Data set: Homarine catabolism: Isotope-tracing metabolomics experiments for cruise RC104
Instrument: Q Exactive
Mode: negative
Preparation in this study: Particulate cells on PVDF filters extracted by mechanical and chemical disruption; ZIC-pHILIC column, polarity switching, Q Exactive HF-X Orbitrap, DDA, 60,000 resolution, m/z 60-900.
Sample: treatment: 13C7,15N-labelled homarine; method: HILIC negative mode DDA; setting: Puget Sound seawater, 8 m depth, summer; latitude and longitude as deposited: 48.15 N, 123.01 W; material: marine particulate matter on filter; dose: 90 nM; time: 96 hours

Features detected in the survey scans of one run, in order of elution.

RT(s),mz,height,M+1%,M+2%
976,135.0300,1.7e4,-,-
976,158.0462,1.6e4,-,-
976,137.0457,1.5e4,-,-
976,141.0658,1.3e4,-,-
980,96.9761,3.6e4,-,-
980,61.0256,1.5e4,-,-
980,314.8809,1.5e4,-,-
980,206.1622,1.4e4,-,-
981,61.0038,1.3e4,-,-
983,254.9183,2.6e4,-,-
983,76.9967,1.5e4,-,-
984,61.0361,3.1e4,-,-
984,256.2359,2.2e4,-,-
984,102.9874,1.6e4,-,-
984,199.1695,1.5e4,-,-
985,212.0171,3.3e4,-,-
985,61.9865,2.1e4,-,-
985,61.0364,2.0e4,-,-
986,78.9577,2.6e4,-,-
988,131.0351,7.4e4,-,-
988,142.0399,1.7e4,-,-
988,200.0933,1.7e4,-,-
989,61.1150,8.0e4,-,-
989,141.0002,7.4e4,-,-
989,135.0347,1.4e4,-,-
990,194.9298,7.5e4,-,-
990,211.2789,4.5e4,-,-
990,150.9583,4.1e4,-,-
990,121.0281,2.5e4,-,-
991,258.9438,1.5e4,-,-
991,230.9667,1.5e4,-,-
991,154.0863,1.4e4,-,-
991,248.9649,1.4e4,-,-
993,161.0459,2.5e4,-,-
993,96.9104,1.9e4,-,-
994,61.0005,1.1e5,-,-
994,61.0164,6.2e4,-,-
994,94.9629,4.4e4,-,-
994,100.0027,1.6e4,-,-
994,212.1228,1.6e4,-,-
995,121.0282,2.7e4,-,-
995,76.9867,2.0e4,-,-
995,237.1238,1.7e4,-,-
995,284.2673,1.5e4,-,-
996,154.0611,1.4e4,-,-
998,131.0814,2.3e4,-,-
999,61.1149,6.9e4,-,-
999,61.0164,5.6e4,-,-
1000,131.0351,7.6e4,-,-
1000,210.0777,1.4e4,-,-
1000,125.8989,1.3e4,-,-
1002,177.0772,5.0e4,-,-
1002,61.0361,3.6e4,-,-
1002,61.0019,1.7e4,-,-
1002,158.0714,1.5e4,-,-
1002,203.0930,1.5e4,-,-
1003,121.0507,9.5e4,-,-
1003,90.0084,4.5e4,-,-
1003,146.0349,3.8e4,-,-
1003,152.0454,2.8e4,-,-
1003,198.0779,2.8e4,-,-
1003,173.0823,2.7e4,-,-
1003,164.0455,2.3e4,-,-
1003,204.0882,1.7e4,-,-
1004,108.0190,6.3e4,-,-
1004,66.0084,4.6e4,-,-
1004,119.0238,4.5e4,-,-
1004,134.0712,3.9e4,-,-
1004,160.0506,3.7e4,-,-
1004,172.0619,3.5e4,-,-
1004,94.0033,3.1e4,-,-
1004,150.0298,2.8e4,-,-
1004,201.0773,2.2e4,-,-
1004,160.0618,2.0e4,-,-
1004,178.0612,1.9e4,-,-
1004,191.0566,1.7e4,-,-
1004,93.0445,1.4e4,-,-
1007,158.9553,1.6e4,-,-
1008,104.0241,2.8e4,-,-
1008,134.8935,1.8e4,-,-
1010,314.8807,1.4e4,-,-
1012,95.0601,2.0e4,-,-
1012,147.0552,1.4e4,-,-
1013,212.0182,3.1e4,-,-
1015,158.0461,2.0e4,-,-
1015,174.0663,1.8e4,-,-
1015,176.0456,1.6e4,-,-
1015,135.0188,1.6e4,-,-
1017,184.0066,1.8e4,-,-
1018,194.9051,1.6e4,-,-
1018,300.9237,1.6e4,-,-
1019,212.1308,3.6e4,-,-
1019,121.0282,3.4e4,-,-
1019,116.0241,3.3e4,-,-
1019,136.9484,3.1e4,-,-
1019,140.0454,3.0e4,-,-
1019,135.0300,2.1e4,-,-
1019,225.0887,1.7e4,-,-
1019,104.0241,1.7e4,-,-
1019,156.0556,1.5e4,-,-
1019,158.0713,1.5e4,-,-
1020,131.0351,9.6e4,-,-
1020,80.9155,9.1e4,-,-
1020,138.0661,5.2e4,-,-
1020,97.9581,4.3e4,-,-
1020,161.0459,3.6e4,-,-
1020,137.9397,3.5e4,-,-
1020,132.8666,1.5e4,-,-
1022,65.9972,4.8e4,-,-
1022,94.0285,3.4e4,-,-
1022,161.0822,2.1e4,-,-
1022,69.0081,2.1e4,-,-
1022,96.9104,2.0e4,-,-
1022,76.0027,2.0e4,-,-
1022,67.0288,1.8e4,-,-
1022,157.0106,1.8e4,-,-
1022,76.9867,1.7e4,-,-
1022,135.0664,1.7e4,-,-
1024,61.1150,8.0e4,-,-
1024,211.2789,4.6e4,-,-
1024,212.8742,4.5e4,-,-
1024,212.1327,3.3e4,-,-
1027,215.0820,1.8e4,-,-
1027,308.8910,1.6e4,-,-
1027,206.1623,1.5e4,-,-
1027,160.9483,1.4e4,-,-
1028,115.0500,1.7e4,-,-
1028,61.0135,1.4e4,-,-
1029,141.0002,6.7e4,-,-
1029,131.0351,5.7e4,-,-
1030,214.0804,1.1e5,-,-
1030,112.9359,2.1e4,-,-
1032,61.1150,6.1e4,-,-
1032,194.9298,5.2e4,-,-
1034,179.0565,1.6e4,-,-
1034,185.0824,1.5e4,-,-
1036,131.0350,5.5e4,-,-
1036,151.0502,1.4e4,-,-
1038,82.0285,1.0e5,-,-
1038,61.1149,8.6e4,-,-
1038,75.0074,5.6e4,-,-
1038,99.0186,5.4e4,-,-
1038,69.0081,2.3e4,-,-
1038,76.0027,1.6e4,-,-
1038,192.9092,1.5e4,-,-
1039,194.9297,5.2e4,-,-
1039,121.0282,3.0e4,-,-
1039,228.0694,1.9e4,-,-
1039,116.9582,1.7e4,-,-
1041,61.9979,3.0e4,-,-
1042,61.0167,1.0e5,-,-
1042,212.2366,3.0e4,-,-
1042,263.9113,1.6e4,-,-
1042,300.9235,1.5e4,-,-
1044,87.0438,4.6e4,-,-
1044,76.9867,1.9e4,-,-
1045,61.0007,1.1e5,-,-
1047,131.0351,6.3e4,-,-
1047,151.0614,1.8e4,-,-
1048,292.9134,1.8e4,-,-
1048,199.9376,1.7e4,-,-
1049,61.0359,3.8e4,-,-
1049,134.9598,1.7e4,-,-
1049,211.7862,1.4e4,-,-
1051,166.0533,4.2e4,-,-
1051,61.0255,1.7e4,-,-
1051,105.9346,1.6e4,-,-
1052,96.9761,3.4e4,-,-
1052,142.0399,1.4e4,-,-
1053,61.1150,7.3e4,-,-
1053,157.0106,1.6e4,-,-
1054,121.0281,2.9e4,-,-
1056,261.9127,1.5e4,-,-
1059,61.1148,7.8e4,-,-
1059,102.9874,1.4e4,-,-
1060,75.0074,5.6e4,-,-
1060,94.9629,4.7e4,-,-
1060,116.0241,3.6e4,-,-
1060,61.9980,2.6e4,-,-
1060,125.8990,1.6e4,-,-
1060,132.0191,1.6e4,-,-
1062,61.0167,6.8e4,-,-
1062,211.9117,2.5e4,-,-
1063,194.9297,3.0e4,-,-
1064,131.0351,8.9e4,-,-
1064,157.1223,3.7e4,-,-
1064,117.0445,1.8e4,-,-
1064,61.0256,1.5e4,-,-
1064,203.0929,1.5e4,-,-
1064,149.0345,1.3e4,-,-
1065,61.0008,9.8e4,-,-
1067,157.0104,1.4e4,-,-
1068,241.9228,2.0e4,-,-
1070,61.1149,6.7e4,-,-
1070,91.0207,6.0e4,-,-
1070,211.2786,3.9e4,-,-
1070,137.0457,1.8e4,-,-
1070,314.8810,1.5e4,-,-
1071,146.0964,1.6e4,-,-
1072,61.0005,1.1e5,-,-
